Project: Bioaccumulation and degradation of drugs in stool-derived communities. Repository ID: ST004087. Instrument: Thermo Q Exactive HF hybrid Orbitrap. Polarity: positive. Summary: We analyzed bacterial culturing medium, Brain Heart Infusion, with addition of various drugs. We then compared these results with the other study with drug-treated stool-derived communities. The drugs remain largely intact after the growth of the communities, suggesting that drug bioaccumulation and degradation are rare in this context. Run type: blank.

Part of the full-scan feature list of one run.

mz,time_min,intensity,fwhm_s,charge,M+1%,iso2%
183.1128,2.57,3.9e4,10,-,-,-
128.0819,2.57,2.9e4,3,-,-,-
100.0760,2.58,8.4e5,15,-,-,-
210.9777,2.58,3.0e5,2,-,-,-
133.9825,2.58,2.5e5,3,-,-,-
77.0395,2.58,1.4e5,4,-,-,-
346.9527,2.58,1.1e5,2,-,-,-
278.9651,2.58,1.1e5,3,-,-,-
345.8975,2.58,6.4e4,5,-,-,-
301.1412,2.58,6.2e4,3,-,-,-
179.0638,2.58,5.9e4,28,-,-,-
450.8245,2.58,5.9e4,5,-,-,-
587.5484,2.58,4.0e4,2,-,-,-
214.1001,2.58,1.8e5,5,-,-,-
288.9207,2.58,1.6e5,2,-,-,-
356.9080,2.58,8.9e4,2,-,-,-
117.0661,2.58,8.6e4,6,-,-,-
196.1197,2.58,6.8e4,9,-,-,-
363.1721,2.58,6.2e4,20,-,-,-
142.9905,2.58,5.9e4,2,-,-,-
115.0756,2.58,5.2e4,4,-,-,-
199.1442,2.58,4.8e4,12,-,-,-
375.2617,2.58,4.4e4,4,-,-,-
296.8639,2.58,3.2e4,4,-,-,-
184.1332,2.58,3.0e4,8,-,-,-
214.1018,2.59,2.2e5,5,-,-,-
214.0338,2.59,1.3e5,10,-,-,-
147.1207,2.59,9.5e4,2,-,-,-
193.9726,2.59,9.5e4,2,-,-,-
233.0785,2.59,7.1e4,8,-,-,-
236.9070,2.60,1.1e5,7,-,-,-
184.1809,2.60,5.7e4,5,-,-,-
175.1078,2.60,5.7e4,4,-,-,-
106.0866,2.60,4.8e4,4,-,-,-
680.4799,2.60,4.6e4,3,-,-,-
157.1337,2.60,4.3e4,14,-,-,-
178.0356,2.60,4.3e4,20,-,-,-
167.1543,2.60,3.9e4,4,-,-,-
236.1129,2.60,3.3e4,3,-,-,-
156.0930,2.61,5.1e5,2,-,-,-
218.9876,2.61,1.1e5,2,-,-,-
214.0701,2.61,7.2e4,8,-,-,-
151.0503,2.61,6.7e4,3,-,-,-
141.9834,2.61,5.3e4,4,-,-,-
127.0503,2.61,4.5e4,2,-,-,-
89.1077,2.61,4.5e4,8,-,-,-
109.1014,2.61,4.1e4,4,-,-,-
152.1282,2.61,3.8e4,2,-,-,-
140.0706,2.61,3.6e4,14,-,-,-
95.0859,2.61,3.4e4,12,-,-,-
87.0638,2.61,3.3e4,4,-,-,-
470.8117,2.61,3.3e4,3,-,-,-
149.1173,2.61,3.3e4,5,-,-,-
157.0835,2.61,3.1e4,5,-,-,-
294.8655,2.61,6.6e4,10,-,-,-
187.1078,2.61,6.6e4,6,-,-,-
565.5665,2.61,5.8e4,15,-,-,-
382.8371,2.61,5.7e4,4,-,-,-
418.7863,2.61,4.4e4,3,-,-,-
226.8782,2.61,3.9e4,3,-,-,-
328.0118,2.61,3.4e4,3,-,-,-
133.0609,2.61,2.7e4,3,-,-,-
355.8762,2.62,1.1e5,4,-,-,-
234.9565,2.62,1.0e5,3,-,-,-
261.9175,2.62,8.5e4,4,-,-,-
368.8850,2.62,6.1e4,3,-,-,-
310.8604,2.62,4.7e4,3,-,-,-
236.9390,2.62,4.3e4,3,-,-,-
123.0807,2.62,3.6e4,2,-,-,-
261.1447,2.62,3.3e4,2,-,-,-
152.0540,2.62,3.0e4,5,-,-,-
220.8911,2.63,4.6e4,3,-,-,-
196.1613,2.63,1.4e5,5,-,-,-
132.0972,2.63,1.1e5,4,-,-,-
328.9155,2.63,1.0e5,3,-,-,-
196.2216,2.63,7.0e4,6,-,-,-
314.8497,2.63,5.7e4,4,-,-,-
305.8981,2.63,4.8e4,7,-,-,-
69.0453,2.63,4.0e4,2,-,-,-
140.1072,2.63,3.3e4,3,-,-,-
213.2087,2.63,2.8e4,5,-,-,-
100.0760,2.64,8.3e5,5,-,-,-
172.9564,2.64,1.6e5,12,-,-,-
77.0395,2.64,1.2e5,2,-,-,-
199.9755,2.64,8.4e4,4,-,-,-
134.0190,2.64,8.0e4,4,-,-,-
153.1022,2.64,5.0e4,9,-,-,-
196.1846,2.64,4.5e4,5,-,-,-
81.0452,2.64,4.3e4,16,-,-,-
154.1226,2.64,4.2e4,8,-,-,-
185.0968,2.64,3.4e4,4,-,-,-
128.0820,2.64,3.0e4,4,-,-,-
239.1060,2.65,7.3e4,2,-,-,-
244.1405,2.65,5.7e4,3,-,-,-
139.0499,2.65,4.5e4,9,-,-,-
229.1185,2.65,3.7e4,3,-,-,-
107.0495,2.65,3.4e4,3,-,-,-
132.0770,2.65,6.8e5,2,-,-,-
146.0813,2.65,2.2e5,5,-,-,-
129.0660,2.65,1.1e5,12,-,-,-
406.3293,2.65,1.0e5,4,-,-,-
537.5354,2.65,9.9e4,8,1,51,-
176.0919,2.65,8.0e4,2,-,-,-
194.9991,2.65,7.9e4,2,-,-,-
229.0464,2.65,7.6e4,2,-,-,-
443.0775,2.65,5.6e4,2,-,-,-
272.9393,2.65,5.4e4,3,-,-,-
117.0912,2.65,5.2e4,18,-,-,-
680.4803,2.65,5.0e4,7,-,-,-
341.9239,2.65,4.7e4,11,-,-,-
167.0816,2.65,4.0e4,7,-,-,-
192.0868,2.65,4.0e4,5,-,-,-
142.9966,2.65,4.0e4,6,-,-,-
309.2272,2.65,3.8e4,14,-,-,-
140.9618,2.65,3.6e4,4,-,-,-
198.2366,2.65,3.3e4,7,-,-,-
90.0634,2.65,3.0e4,3,-,-,-
169.1224,2.65,2.6e4,4,-,-,-
192.9987,2.66,5.7e5,2,-,-,-
234.0253,2.66,3.2e5,2,-,-,-
147.1129,2.66,3.1e5,2,-,-,-
239.0596,2.66,2.7e5,2,-,-,-
156.0769,2.66,2.7e5,3,-,-,-
329.0292,2.66,2.6e5,2,-,-,-
93.0771,2.66,2.4e5,2,-,-,-
93.0909,2.66,2.3e5,1,-,-,-
263.0421,2.66,2.1e5,2,-,-,-
261.0417,2.66,2.1e5,2,-,-,-
132.0657,2.66,2.1e5,2,-,-,-
241.0599,2.66,2.1e5,2,-,-,-
93.0718,2.66,1.8e5,4,-,-,-
375.0903,2.66,1.8e5,2,-,-,-
330.1185,2.66,1.7e5,2,-,-,-
331.1263,2.66,1.5e5,2,-,-,-
269.1610,2.66,1.5e5,2,-,-,-
285.0652,2.66,1.4e5,2,-,-,-
244.9700,2.66,1.4e5,2,-,-,-
92.0679,2.66,1.4e5,1,-,-,-
214.1481,2.66,1.3e5,7,-,-,-
307.9786,2.66,1.2e5,2,-,-,-
453.0326,2.66,1.1e5,2,-,-,-
189.1234,2.66,1.1e5,43,-,-,-
384.3472,2.66,1.1e5,14,-,-,-
306.0392,2.66,1.0e5,2,-,-,-
266.9520,2.66,9.6e4,2,-,-,-
406.9718,2.66,9.3e4,2,-,-,-
306.1561,2.66,8.6e4,2,-,-,-
319.0004,2.66,8.4e4,2,-,-,-
265.0376,2.66,8.0e4,2,-,-,-
431.0511,2.66,7.8e4,2,-,-,-
212.9853,2.66,7.3e4,2,-,-,-
280.0862,2.66,7.3e4,2,-,-,-
286.1511,2.66,6.7e4,2,-,-,-
373.9193,2.66,6.0e4,2,-,-,-
228.0688,2.66,5.4e4,2,-,-,-
171.0765,2.66,5.0e4,10,-,-,-
284.0573,2.66,5.0e4,2,-,-,-
170.0273,2.66,4.8e4,17,-,-,-
174.0875,2.66,4.6e4,3,-,-,-
118.0686,2.66,4.4e4,8,-,-,-
97.0652,2.66,4.2e4,9,-,-,-
153.0659,2.66,3.8e4,13,-,-,-
231.9708,2.66,3.6e4,3,-,-,-
198.1356,2.66,3.4e4,8,-,-,-
86.1116,2.66,3.2e4,13,-,-,-
195.1129,2.66,2.9e4,10,-,-,-
256.0072,2.67,2.9e5,3,-,-,-
204.9519,2.67,1.5e5,3,-,-,-
251.0863,2.67,1.3e5,2,-,-,-
285.9965,2.67,1.3e5,2,-,-,-
381.0006,2.67,9.8e4,2,-,-,-
236.0256,2.67,8.9e4,2,-,-,-
153.0117,2.67,6.8e4,2,-,-,-
93.0799,2.67,6.6e4,2,-,-,-
205.0252,2.67,5.9e4,2,-,-,-
346.0191,2.67,5.8e4,2,-,-,-
213.9833,2.67,5.5e4,6,-,-,-
112.0871,2.67,4.9e4,18,-,-,-
156.1020,2.67,4.9e4,15,-,-,-
87.0638,2.67,3.4e4,5,-,-,-
223.0967,2.67,3.3e4,4,-,-,-
112.0396,2.67,3.1e4,6,-,-,-
397.0166,2.68,1.1e5,3,-,-,-
273.0126,2.68,8.6e4,3,-,-,-
245.9785,2.68,6.7e4,2,-,-,-
334.9398,2.68,5.8e4,2,-,-,-
82.0656,2.68,4.0e4,10,-,-,-
163.0949,2.68,3.5e4,12,-,-,-
80.0211,2.68,3.4e4,7,-,-,-
330.1703,2.68,3.2e4,5,-,-,-
282.9681,2.68,1.7e5,2,-,-,-
333.9501,2.68,1.1e5,3,-,-,-
132.0963,2.68,1.1e5,5,-,-,-
216.9810,2.68,9.2e4,4,-,-,-
250.1779,2.68,7.9e4,5,-,-,-
287.9796,2.68,6.9e4,10,-,-,-
132.1310,2.68,6.7e4,4,-,-,-
360.9108,2.68,5.7e4,4,-,-,-
121.0691,2.68,5.3e4,8,-,-,-
536.1656,2.68,5.0e4,8,-,-,-
